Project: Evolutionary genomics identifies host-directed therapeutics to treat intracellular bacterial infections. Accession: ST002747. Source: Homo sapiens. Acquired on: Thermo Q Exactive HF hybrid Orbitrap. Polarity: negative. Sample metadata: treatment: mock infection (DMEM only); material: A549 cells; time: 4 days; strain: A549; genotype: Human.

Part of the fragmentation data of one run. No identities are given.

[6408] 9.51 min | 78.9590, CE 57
* 62.964 -> 1
* 78.959 -> 100

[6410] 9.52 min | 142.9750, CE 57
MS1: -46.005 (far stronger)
* 77.148 -> 96
* 83.096 -> 100
* 83.814 -> 94
* 85.433 -> 87
* 102.159 -> 99
* 120.882 -> 94

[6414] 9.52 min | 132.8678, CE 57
* 68.066 -> 1
* 71.014 -> 7
* 72.993 -> 1
* 115.004 -> 11
* 132.868 -> 100

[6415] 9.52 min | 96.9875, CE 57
* 78.959 -> 100

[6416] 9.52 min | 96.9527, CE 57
* 78.959 -> 100

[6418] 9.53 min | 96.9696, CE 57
* 78.959 -> 100
* 96.970 -> 12

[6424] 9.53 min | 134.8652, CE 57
* 134.840 -> 2
* 134.865 -> 100
* 134.896 -> 2

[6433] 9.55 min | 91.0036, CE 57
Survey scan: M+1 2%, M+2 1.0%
* 68.571 -> 100

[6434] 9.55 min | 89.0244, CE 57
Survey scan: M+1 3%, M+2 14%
* 75.810 -> 7
* 89.024 -> 100

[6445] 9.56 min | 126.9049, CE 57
* 78.004 -> 1
* 114.034 -> 1
* 126.905 -> 100

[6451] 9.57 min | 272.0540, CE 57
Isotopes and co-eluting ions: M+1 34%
* 78.959 -> 100
* 96.970 -> 11
* 106.863 -> 2
* 163.935 -> 2
* 168.096 -> 1
* 171.006 -> 47
* 272.053 -> 7

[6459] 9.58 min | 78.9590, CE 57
* 62.964 -> 1
* 78.959 -> 100

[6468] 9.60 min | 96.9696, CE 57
* 78.959 -> 100
* 96.970 -> 12

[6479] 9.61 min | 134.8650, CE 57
* 56.087 -> 2
* 59.897 -> 2
* 64.279 -> 2
* 68.763 -> 2
* 134.865 -> 100

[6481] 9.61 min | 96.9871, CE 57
* 78.959 -> 100

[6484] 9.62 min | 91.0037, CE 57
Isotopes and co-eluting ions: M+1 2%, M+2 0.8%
* 61.162 -> 100

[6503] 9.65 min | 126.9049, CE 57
* 88.875 -> 1
* 126.905 -> 100

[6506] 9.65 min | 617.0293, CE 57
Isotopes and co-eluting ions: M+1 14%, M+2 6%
* 78.959 -> 100
* 96.969 -> 9
* 106.008 -> 6
* 186.963 -> 5
* 216.051 -> 6
* 259.022 -> 70

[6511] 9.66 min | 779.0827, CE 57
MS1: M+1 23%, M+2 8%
* 72.916 -> 1
* 78.959 -> 100
* 96.970 -> 14
* 138.980 -> 5
* 241.013 -> 4
* 259.023 -> 66
* 259.054 -> 3
* 519.052 -> 11
* 772.307 -> 2

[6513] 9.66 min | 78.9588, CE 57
* 62.964 -> 1
* 78.959 -> 100

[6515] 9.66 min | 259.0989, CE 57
* 78.959 -> 100
* 96.970 -> 12
* 138.980 -> 5
* 241.012 -> 9

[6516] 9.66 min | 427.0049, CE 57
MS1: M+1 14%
* 65.933 -> 2
* 78.959 -> 100
* 166.975 -> 32
* 259.025 -> 3

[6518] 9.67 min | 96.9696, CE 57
* 78.959 -> 100
* 96.970 -> 11

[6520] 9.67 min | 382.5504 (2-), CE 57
* 78.959 -> 100
* 89.620 -> 2
* 96.970 -> 7
* 107.037 -> 4
* 134.047 -> 31
* 158.925 -> 4
* 218.856 -> 3
* 315.024 -> 4
* 339.078 -> 2
* 357.090 -> 2
* 382.551 -> 4
* 495.599 -> 2
* 631.053 -> 4
* 686.140 -> 8

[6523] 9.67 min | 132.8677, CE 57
* 71.014 -> 15
* 72.993 -> 4
* 115.004 -> 22
* 119.144 -> 2
* 132.868 -> 100

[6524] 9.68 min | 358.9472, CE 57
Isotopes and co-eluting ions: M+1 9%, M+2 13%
* 78.959 -> 100
* 80.964 -> 5
* 136.909 -> 18
* 152.905 -> 7
* 184.894 -> 6
* 194.915 -> 10
* 196.895 -> 20
* 210.911 -> 18
* 220.915 -> 8
* 238.904 -> 19
* 252.921 -> 13
* 261.027 -> 13
* 312.941 -> 5
* 358.951 -> 7

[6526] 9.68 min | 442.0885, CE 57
* 78.959 -> 100
* 88.885 -> 5
* 96.970 -> 10
* 122.158 -> 5
* 241.010 -> 5
* 259.022 -> 46

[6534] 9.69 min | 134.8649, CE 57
* 54.597 -> 2
* 81.883 -> 2
* 134.865 -> 100

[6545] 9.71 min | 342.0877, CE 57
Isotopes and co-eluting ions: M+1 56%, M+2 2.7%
* 92.025 -> 10
* 107.036 -> 9
* 134.047 -> 100
* 169.829 -> 4
* 296.084 -> 5

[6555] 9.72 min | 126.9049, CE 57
* 61.043 -> 1
* 126.905 -> 100

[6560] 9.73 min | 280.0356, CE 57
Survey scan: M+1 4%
* 50.120 -> 4
* 74.729 -> 4
* 78.959 -> 100
* 85.222 -> 5
* 96.604 -> 4
* 96.970 -> 96
* 97.210 -> 4
* 146.756 -> 5
* 159.457 -> 5
* 196.895 -> 7
* 215.373 -> 4
* 237.592 -> 5

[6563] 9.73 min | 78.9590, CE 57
* 78.959 -> 100

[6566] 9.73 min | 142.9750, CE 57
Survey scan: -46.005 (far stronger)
* 54.933 -> 100
* 57.998 -> 84
* 67.057 -> 84
* 84.000 -> 99

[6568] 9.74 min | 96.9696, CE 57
* 78.959 -> 100
* 96.970 -> 12

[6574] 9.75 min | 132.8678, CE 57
* 71.014 -> 63
* 72.993 -> 20
* 115.003 -> 90
* 118.080 -> 7
* 132.868 -> 100

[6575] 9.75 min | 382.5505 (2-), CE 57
* 55.223 -> 4
* 78.959 -> 100
* 96.969 -> 7
* 134.047 -> 28
* 152.583 -> 5
* 158.925 -> 4
* 185.502 -> 4
* 302.689 -> 7
* 338.944 -> 4
* 382.547 -> 7
* 493.055 -> 5
* 631.051 -> 5
* 686.136 -> 9
* 717.001 -> 4

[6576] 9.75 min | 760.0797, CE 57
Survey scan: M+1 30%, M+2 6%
* 60.006 -> 1
* 62.964 -> 2
* 78.959 -> 100
* 92.026 -> 2
* 96.970 -> 5
* 107.036 -> 5
* 134.047 -> 22
* 158.925 -> 10
* 174.981 -> 1
* 272.959 -> 1
* 328.046 -> 4
* 540.054 -> 68
* 595.120 -> 1
* 638.028 -> 1

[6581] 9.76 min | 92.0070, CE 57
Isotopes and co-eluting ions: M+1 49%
* 54.941 -> 81
* 59.915 -> 81
* 61.949 -> 76
* 61.995 -> 62
* 70.004 -> 100
* 81.956 -> 85
* 85.092 -> 69

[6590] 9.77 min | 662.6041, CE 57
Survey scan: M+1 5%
* 62.964 -> 2
* 78.959 -> 100
* 96.970 -> 6
* 107.036 -> 2
* 134.047 -> 11
* 158.925 -> 16
* 174.980 -> 2
* 272.957 -> 6
* 328.045 -> 5
* 346.056 -> 4
* 408.012 -> 3
* 426.022 -> 5
* 540.054 -> 59
* 541.058 -> 6

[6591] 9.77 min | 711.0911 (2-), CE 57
* 134.047 -> 24
* 145.375 -> 5
* 152.160 -> 4
* 158.926 -> 13
* 180.932 -> 5
* 264.341 -> 4
* 272.956 -> 11
* 328.044 -> 10
* 492.766 -> 5
* 540.055 -> 100
* 541.053 -> 6
* 556.179 -> 4
* 803.258 -> 4
* 988.177 -> 4

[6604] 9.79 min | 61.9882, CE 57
* 60.500 -> 1
* 61.988 -> 100

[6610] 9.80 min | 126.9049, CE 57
* 76.520 -> 1
* 100.515 -> 1
* 115.860 -> 1
* 126.905 -> 100

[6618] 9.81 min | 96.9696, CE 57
* 78.959 -> 100
* 96.970 -> 13

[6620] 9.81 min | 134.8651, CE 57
* 55.045 -> 2
* 63.362 -> 3
* 68.750 -> 2
* 75.813 -> 2
* 101.763 -> 2
* 134.865 -> 100

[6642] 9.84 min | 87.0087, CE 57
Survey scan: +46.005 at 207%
* 70.547 -> 64
* 87.009 -> 100

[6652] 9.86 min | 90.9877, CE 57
* 58.915 -> 100

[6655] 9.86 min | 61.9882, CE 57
* 61.988 -> 100

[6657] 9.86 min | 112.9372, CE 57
* 62.722 -> 3
* 68.996 -> 94
* 70.284 -> 3
* 79.957 -> 27
* 107.277 -> 3
* 112.937 -> 100

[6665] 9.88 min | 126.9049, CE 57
* 122.049 -> 1
* 126.905 -> 100

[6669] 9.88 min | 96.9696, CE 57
* 78.959 -> 100
* 96.970 -> 12

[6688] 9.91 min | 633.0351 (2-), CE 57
* 111.019 -> 14
* 158.925 -> 38
* 214.861 -> 12
* 216.702 -> 25
* 230.856 -> 40
* 248.866 -> 18
* 302.700 -> 15
* 304.855 -> 13
* 456.918 -> 24
* 474.925 -> 33
* 606.075 -> 100
* 607.076 -> 15
* 633.036 -> 17
* 659.993 -> 49

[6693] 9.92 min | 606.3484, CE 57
* 62.964 -> 2
* 78.959 -> 100
* 96.970 -> 8
* 111.020 -> 5
* 158.925 -> 21
* 174.980 -> 1
* 176.936 -> 3
* 272.957 -> 4
* 282.038 -> 8
* 300.049 -> 2
* 323.028 -> 3
* 362.005 -> 5
* 384.984 -> 12
* 402.995 -> 5

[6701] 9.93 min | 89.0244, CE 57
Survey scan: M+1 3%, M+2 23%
* 60.523 -> 6
* 75.854 -> 6
* 89.024 -> 100

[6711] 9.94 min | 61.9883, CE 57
* 58.087 -> 1
* 61.988 -> 100

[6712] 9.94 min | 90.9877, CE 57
* 50.394 -> 100
* 51.871 -> 85

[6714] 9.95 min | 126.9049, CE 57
* 126.881 -> 2
* 126.905 -> 100
* 126.926 -> 1
* 126.935 -> 1

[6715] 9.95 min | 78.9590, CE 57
* 62.964 -> 1
* 78.959 -> 100

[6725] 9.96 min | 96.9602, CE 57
* 78.959 -> 100
* 79.957 -> 8
* 96.960 -> 37

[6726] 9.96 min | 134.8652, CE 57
* 97.056 -> 4
* 134.865 -> 100

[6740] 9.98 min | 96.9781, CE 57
* 78.959 -> 100
* 79.957 -> 98
